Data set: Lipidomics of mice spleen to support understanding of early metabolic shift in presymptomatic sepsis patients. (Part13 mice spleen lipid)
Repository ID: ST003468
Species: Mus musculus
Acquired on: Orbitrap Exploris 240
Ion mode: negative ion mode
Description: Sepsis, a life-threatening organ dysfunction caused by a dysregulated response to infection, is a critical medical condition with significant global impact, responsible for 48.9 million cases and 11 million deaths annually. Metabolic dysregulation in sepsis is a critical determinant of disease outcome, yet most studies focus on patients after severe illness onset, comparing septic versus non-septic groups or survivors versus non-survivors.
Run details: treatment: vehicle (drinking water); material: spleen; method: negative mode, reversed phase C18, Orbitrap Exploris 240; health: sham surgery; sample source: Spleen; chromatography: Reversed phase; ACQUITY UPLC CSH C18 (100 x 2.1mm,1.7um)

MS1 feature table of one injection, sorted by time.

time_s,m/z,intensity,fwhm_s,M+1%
202,225.897,4.6e5,3,-
202,352.853,4.4e5,3,-
202,215.868,4.3e5,9,-
202,754.076,4.1e5,4,54
202,341.049,2.8e5,27,13
202,231.931,2.7e5,3,-
202,217.866,2.7e5,9,-
202,229.921,2.2e5,9,-
202,492.194,1.7e5,2,-
202,227.894,1.5e5,3,-
202,205.988,1.5e5,3,-
202,241.946,1.4e5,3,-
202,231.917,1.4e5,25,-
202,700.001,1.4e5,3,51
202,313.968,1.3e5,8,-
202,816.020,1.3e5,3,80
204,209.834,1.5e5,26,-
205,621.111,7.4e5,4,46
205,630.007,3.8e5,4,46
205,640.036,3.1e5,4,52
206,581.140,3.0e5,3,-
206,734.018,5.5e5,5,68
206,745.046,5.0e5,5,-
207,593.122,5.1e5,3,54
207,769.032,4.0e5,4,67
207,639.128,2.8e5,3,44
207,702.025,1.7e5,4,-
207,771.975,1.6e5,4,-
207,297.047,1.5e5,5,-
207,777.084,1.5e5,4,-
207,694.054,1.4e5,3,-
207,696.148,1.4e5,3,-
207,937.336,1.4e5,4,-
208,1276.185,9.2e5,3,109
208,759.003,7.6e5,4,71
208,203.087,5.1e5,4,-
208,589.070,3.5e5,3,40
208,670.115,2.7e5,4,-
208,641.106,2.6e5,3,58
208,795.088,2.6e5,4,49
208,754.072,2.4e5,6,66
208,595.099,2.4e5,3,-
208,796.009,2.3e5,4,67
208,699.106,2.3e5,4,70
208,773.972,2.2e5,4,71
208,683.135,2.0e5,3,-
208,771.110,2.0e5,4,70
208,762.077,1.8e5,4,66
208,701.026,1.8e5,4,-
208,203.074,1.7e5,4,-
208,838.056,1.5e5,4,-
208,770.107,1.4e5,4,-
208,772.976,1.4e5,4,-
208,703.023,1.3e5,4,-
208,814.013,2.3e5,4,46
208,711.069,1.8e5,7,38
208,956.261,1.7e5,4,67
208,684.135,1.6e5,3,-
208,824.041,1.6e5,5,79
208,721.964,1.4e5,4,-
212,671.099,7.4e5,4,61
212,741.062,7.1e5,4,63
212,759.987,5.8e5,4,65
212,785.092,5.0e5,4,75
212,707.076,4.9e5,4,65
212,797.961,4.2e5,4,54
212,795.963,3.7e5,4,68
212,770.017,2.0e5,3,62
212,763.984,1.8e5,4,34
212,717.104,1.5e5,4,60
212,734.095,1.4e5,4,49
214,492.109,1.4e5,14,29
214,681.078,6.6e5,3,54
214,689.974,3.8e5,4,52
214,700.002,3.2e5,4,55
214,693.969,1.3e5,3,40
215,744.047,1.8e5,4,72
215,736.017,1.3e5,9,48
217,205.840,4.1e5,15,-
217,621.111,3.8e5,4,47
217,630.007,2.4e5,4,38
217,640.036,1.9e5,4,47
217,221.889,1.3e5,24,-
218,207.837,4.0e5,15,-
222,791.486,2.4e5,3,-
223,869.052,3.7e5,8,-
223,844.147,2.1e5,8,-
223,835.040,2.0e5,10,-
223,538.411,2.0e5,3,-
224,832.044,4.2e5,10,-
224,773.143,3.9e5,7,63
224,851.122,3.2e5,4,-
224,763.156,5.3e5,4,65
224,812.102,4.1e5,5,-
224,867.129,4.0e5,8,57
224,841.173,3.6e5,6,-
224,842.173,3.4e5,5,-
224,201.071,3.0e5,5,-
224,886.052,2.9e5,8,-
224,227.495,2.7e5,5,-
224,431.103,2.6e5,4,-
224,814.101,2.5e5,6,-
224,508.876,2.5e5,7,-
224,521.082,2.5e5,5,-
224,790.175,2.4e5,5,-
225,298.047,8.7e5,3,-
225,814.031,7.9e5,10,-
225,203.074,6.7e5,4,-
225,754.177,6.3e5,4,-
225,709.169,6.1e5,4,63
225,870.047,5.4e5,8,60
225,299.044,5.0e5,4,-
225,317.072,4.5e5,3,-
225,391.092,4.4e5,3,-
225,896.082,4.3e5,4,-
225,783.097,3.2e5,4,-
225,773.185,3.0e5,4,-
225,433.102,2.9e5,2,-
225,785.094,2.6e5,6,-
225,248.900,2.1e5,8,-
225,294.885,1.9e5,9,-
226,746.167,7.5e5,6,74
226,849.122,4.7e5,7,76
226,878.077,4.7e5,6,48
226,773.068,3.7e5,5,78
226,834.042,3.7e5,9,-
226,507.121,3.6e5,5,40
226,784.096,3.0e5,4,-
226,800.091,2.2e5,5,-
226,638.832,2.1e5,7,-
226,357.014,6.2e5,4,-
226,831.043,4.7e5,10,-
226,813.101,4.3e5,5,-
226,445.084,3.9e5,5,-
226,771.145,2.9e5,7,-
227,670.121,6.1e5,3,69
227,868.049,5.9e5,8,-
227,806.043,3.3e5,9,59
227,565.109,2.1e5,3,-
227,841.072,2.0e5,5,85
228,846.011,1.0e6,10,68
228,669.120,7.7e5,4,-
228,443.247,7.5e5,5,36
228,645.130,6.2e5,4,-
228,647.128,4.5e5,3,41
228,1346.243,2.9e5,3,76
228,817.072,1.9e5,4,-
228,844.014,7.7e5,10,65
228,754.076,6.8e5,4,63
228,734.018,5.8e5,4,61
228,833.042,5.1e5,10,-
228,815.031,2.8e5,10,38
228,843.148,1.6e5,6,-
229,559.216,4.4e5,5,33
229,854.044,1.4e5,3,-
230,578.141,3.7e5,6,44
230,568.112,4.1e5,6,38
230,588.170,1.4e5,5,-
232,755.115,9.6e5,3,65
233,774.039,1.1e6,3,65
233,784.068,9.3e5,4,64
233,721.125,4.8e5,3,65
233,748.146,2.9e5,4,59
233,804.014,1.6e5,5,57
234,505.051,1.6e5,4,41
235,256.955,5.2e5,14,-
235,221.025,3.6e5,32,-
235,841.502,1.0e6,5,55
235,210.950,5.7e5,12,-
235,493.242,3.5e5,9,28
235,494.106,1.7e5,8,24
235,721.149,1.6e5,4,-
235,220.814,1.6e5,6,-
235,225.897,1.5e5,53,-
235,201.802,1.5e5,5,-
236,205.840,5.1e5,10,-
236,207.837,4.9e5,11,-
236,215.868,3.0e5,35,-
236,217.866,2.1e5,35,-
236,209.834,2.0e5,8,-
236,229.920,2.0e5,35,-
236,492.109,1.7e5,8,-
236,218.817,1.7e5,6,-
236,346.018,1.3e5,8,-
237,299.002,2.6e5,12,-
237,502.138,1.9e5,13,31
237,261.892,1.9e5,11,-
237,239.949,1.3e5,31,-
237,783.113,2.9e5,5,68
237,832.094,1.7e5,4,58
239,744.047,2.0e5,5,55
241,867.517,2.9e5,4,59
241,235.926,2.9e5,57,-
241,671.098,6.8e5,4,56
241,448.099,4.5e5,5,20
241,297.047,4.0e5,10,27
241,383.189,3.8e5,5,-
241,412.192,3.8e5,5,43
241,519.103,3.8e5,5,54
241,203.087,2.3e5,9,-
241,743.139,2.0e5,3,-
241,744.136,1.8e5,6,-
241,384.197,1.8e5,4,18
241,447.064,1.7e5,4,40
241,445.238,1.5e5,4,40
241,283.264,1.5e5,4,-
241,231.917,1.4e5,35,-
241,373.045,1.4e5,4,29
242,803.104,1.1e6,4,-
242,731.066,1.1e6,4,58
242,804.105,9.4e5,4,78
242,641.107,9.3e5,3,52
242,505.051,7.7e5,4,41
242,202.079,7.2e5,10,13
242,667.141,5.5e5,4,57
242,685.151,5.1e5,4,-
242,454.134,4.5e5,5,22
242,849.111,3.0e5,4,-
242,402.163,2.8e5,5,28
242,687.150,2.7e5,5,48
242,850.111,2.6e5,3,75
242,219.892,2.6e5,7,-
242,221.889,2.4e5,7,-
242,504.116,2.4e5,5,19
242,495.221,2.0e5,5,30
242,421.226,1.8e5,5,29
242,468.186,1.6e5,3,-
242,745.136,1.4e5,5,67
243,721.126,1.1e6,5,65
243,748.146,6.1e5,5,60
243,686.152,3.7e5,4,-
243,821.116,2.6e5,3,70
243,885.489,1.5e5,8,55
244,655.159,6.8e5,6,58
244,784.068,5.4e5,7,64
244,774.039,4.6e5,5,64
244,755.114,4.5e5,5,62
244,725.121,4.2e5,14,-
244,731.154,2.3e5,3,74
244,645.131,1.5e5,10,54
245,922.077,1.3e5,5,-
245,903.152,1.3e5,5,70
246,604.462,2.1e5,4,39
246,923.077,1.7e5,4,85
247,808.035,1.0e6,5,59
247,828.095,8.1e5,5,72
247,510.197,6.2e5,4,23
247,546.174,5.7e5,4,31
247,431.032,4.8e5,3,38
247,521.082,2.8e5,5,50
247,593.122,2.5e5,3,49
247,803.143,2.0e5,5,45
247,461.116,1.7e5,5,47
247,550.167,1.7e5,4,36
247,669.119,1.4e5,6,47
248,721.148,1.4e5,3,-
249,745.117,4.4e5,4,75
249,859.110,1.8e5,5,68
249,844.035,1.7e5,3,81
249,836.004,1.4e5,4,47
249,781.092,1.3e5,5,68
249,655.068,1.3e5,4,54
249,768.109,4.2e5,4,59
249,711.161,2.7e5,5,61
249,727.122,1.8e5,12,37
249,800.033,1.7e5,4,60
249,798.034,1.5e5,5,61
249,772.134,1.5e5,5,69
249,1290.263,1.4e5,3,113
249,667.194,1.3e5,4,67
250,740.020,6.3e5,4,52
250,738.022,5.2e5,4,58
250,771.058,1.9e5,4,40
250,756.081,1.5e5,5,44
250,754.039,1.4e5,4,-
251,744.048,3.2e5,11,70
251,726.122,2.3e5,14,-
251,803.103,3.1e5,4,80
252,734.018,2.0e5,7,56
253,843.517,2.4e5,5,56
256,255.822,2.0e5,39,-
256,261.892,1.8e5,23,-
256,257.819,1.8e5,53,-
257,861.489,2.2e5,5,52
258,221.842,4.4e5,54,-
258,859.112,1.9e5,5,57
258,844.035,1.8e5,5,70
258,834.005,2.8e5,4,76
258,815.081,2.2e5,4,76
260,867.517,2.6e5,5,49
260,843.517,1.7e5,5,-
260,854.497,2.2e5,4,58
261,229.874,1.4e5,39,-
262,924.037,9.4e5,7,71
262,819.517,4.5e5,5,48
262,934.065,2.4e5,7,64
262,940.088,2.2e5,7,55
262,849.111,2.0e5,5,82
262,779.115,1.7e5,7,68
262,731.066,1.6e5,5,-
262,461.116,1.5e5,5,41
262,912.013,1.4e5,7,70
262,903.980,4.4e5,7,65
262,732.067,1.3e5,5,-
264,905.978,6.8e5,7,62
264,938.089,2.8e5,6,67
264,879.118,1.7e5,5,60
264,965.991,1.6e5,7,-
264,869.010,1.3e5,7,-
264,803.104,1.0e6,5,68
264,789.144,3.9e5,8,63
264,909.111,2.5e5,7,41
264,930.060,1.7e5,7,70
264,871.008,1.6e5,7,-
265,875.142,1.1e6,5,65
265,860.066,8.9e5,5,68
265,797.126,6.0e5,10,63
265,799.136,5.2e5,8,63
265,203.087,3.6e5,9,-
265,837.490,2.5e5,5,58
265,203.074,1.5e5,6,-
266,824.145,3.1e5,5,68
266,886.013,2.9e5,8,66
266,717.104,1.9e5,10,51
266,297.047,1.7e5,4,-
266,521.082,1.4e5,6,-
266,731.022,1.4e5,5,-
266,899.460,1.3e5,5,80
266,788.074,7.9e5,5,75
266,824.003,6.8e5,5,55
266,815.972,6.1e5,5,54
266,780.045,5.0e5,6,52
266,1187.250,4.1e5,3,104
266,761.996,3.6e5,5,57
266,722.050,3.3e5,4,61
266,769.148,3.0e5,5,65
266,786.998,2.8e5,5,47
266,772.026,2.3e5,5,47
266,834.034,2.2e5,5,80
266,730.024,1.5e5,3,-
266,771.108,1.4e5,5,54
266,801.048,1.3e5,5,69
266,1027.159,1.3e5,3,-
267,784.049,1.1e6,5,57
267,753.964,1.1e6,6,61
267,639.127,6.1e5,4,49
267,593.122,5.7e5,4,57
267,813.974,5.2e5,5,68
267,1098.202,3.7e5,3,110
267,1097.202,3.2e5,3,-
267,683.135,3.1e5,4,47
267,798.100,2.5e5,4,72
267,778.049,2.3e5,5,68
267,805.075,2.0e5,4,-
267,729.025,1.8e5,5,-
267,806.076,1.8e5,4,71
267,746.025,1.3e5,5,-
267,1335.170,1.3e5,3,-
268,718.995,2.2e5,4,55
268,695.129,4.8e5,5,49
268,953.121,3.3e5,5,76
268,704.026,2.6e5,5,57
268,714.055,2.3e5,4,54
268,905.520,1.5e5,5,74
269,706.023,3.1e5,5,52
270,618.477,1.5e5,5,40
270,564.344,9.9e5,5,39
270,346.177,2.5e5,5,19
274,789.144,1.7e5,5,74
274,519.104,1.5e5,8,-
275,843.517,2.9e5,5,50
275,819.518,2.6e5,5,54
276,669.120,1.5e5,8,-
277,744.047,1.9e5,7,55
277,725.121,1.7e5,7,57
277,830.497,1.5e5,5,50
277,219.845,6.7e5,54,-
277,848.058,4.2e5,6,73
277,303.939,1.4e5,14,-
278,858.087,3.7e5,5,75
278,829.134,2.7e5,7,69
278,341.049,2.3e5,15,-
278,579.070,1.5e5,7,52
280,869.533,4.9e5,5,53
281,881.518,2.2e5,5,57
282,695.130,1.7e5,2,46
283,920.030,9.7e5,12,73
283,880.061,3.1e5,12,-
283,943.069,3.9e5,11,-
283,789.144,2.0e5,3,-
284,945.066,3.0e5,10,-
284,502.859,2.3e5,9,-
285,878.157,7.8e5,9,42
285,783.188,4.1e5,5,-
285,915.191,3.9e5,6,-
285,203.074,8.1e5,5,-
285,823.185,6.8e5,6,44
285,795.518,6.4e5,6,53
285,201.071,5.9e5,4,-
285,908.061,5.0e5,6,61
